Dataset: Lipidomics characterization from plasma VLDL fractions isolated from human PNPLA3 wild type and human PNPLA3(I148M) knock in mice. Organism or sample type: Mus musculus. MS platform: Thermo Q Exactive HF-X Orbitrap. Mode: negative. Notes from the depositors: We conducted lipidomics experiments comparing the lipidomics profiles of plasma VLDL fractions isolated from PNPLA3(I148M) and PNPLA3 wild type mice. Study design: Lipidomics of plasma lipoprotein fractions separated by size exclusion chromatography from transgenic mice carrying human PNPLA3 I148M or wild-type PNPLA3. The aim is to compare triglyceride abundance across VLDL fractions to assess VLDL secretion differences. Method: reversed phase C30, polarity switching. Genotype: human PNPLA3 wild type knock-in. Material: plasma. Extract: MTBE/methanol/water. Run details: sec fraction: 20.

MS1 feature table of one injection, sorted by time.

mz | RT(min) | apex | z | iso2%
719.5873 | 21.93 | 1.1e5 | - | -
620.8645 | 21.93 | 1.0e5 | - | -
249.0231 | 21.93 | 9.7e4 | - | -
402.9852 | 21.93 | 6.0e4 | - | -
315.1427 | 21.95 | 1.2e5 | - | -
522.9115 | 21.95 | 1.1e5 | - | -
247.0941 | 21.95 | 8.8e4 | - | -
304.1268 | 21.95 | 8.6e4 | - | -
504.8769 | 21.95 | 6.4e4 | - | -
301.5250 | 21.96 | 7.8e4 | - | -
426.9853 | 21.98 | 1.0e5 | - | -
508.8689 | 21.98 | 9.8e4 | - | -
213.0990 | 21.98 | 7.2e4 | - | -
264.0955 | 21.98 | 6.8e4 | - | -
426.9511 | 21.99 | 1.1e5 | - | -
429.3577 | 21.99 | 7.2e4 | - | -
737.7032 | 22.01 | 1.1e5 | - | -
710.6502 | 22.01 | 1.1e5 | - | -
650.6551 | 22.01 | 7.8e4 | - | -
574.8213 | 22.01 | 6.1e4 | - | -
467.9482 | 22.02 | 1.1e5 | - | -
224.9545 | 22.04 | 1.7e5 | - | -
269.1401 | 22.04 | 1.2e5 | - | -
253.0892 | 22.04 | 1.1e5 | - | -
219.0984 | 22.04 | 7.1e4 | - | -
538.9268 | 22.04 | 6.6e4 | - | -
534.9300 | 22.04 | 5.7e4 | - | -
460.8922 | 22.05 | 8.8e4 | - | -
494.8532 | 22.05 | 8.8e4 | - | -
237.0876 | 22.05 | 6.1e4 | - | -
386.1302 | 22.07 | 1.1e5 | - | -
608.6080 | 22.07 | 1.1e5 | - | -
508.8942 | 22.07 | 1.0e5 | - | -
544.9676 | 22.07 | 8.4e4 | - | -
371.1687 | 22.07 | 7.5e4 | - | -
346.9974 | 22.07 | 6.0e4 | - | -
342.0539 | 22.08 | 9.5e4 | - | -
249.1202 | 22.08 | 8.9e4 | - | -
262.9896 | 22.08 | 8.7e4 | - | -
400.1090 | 22.08 | 7.4e4 | - | -
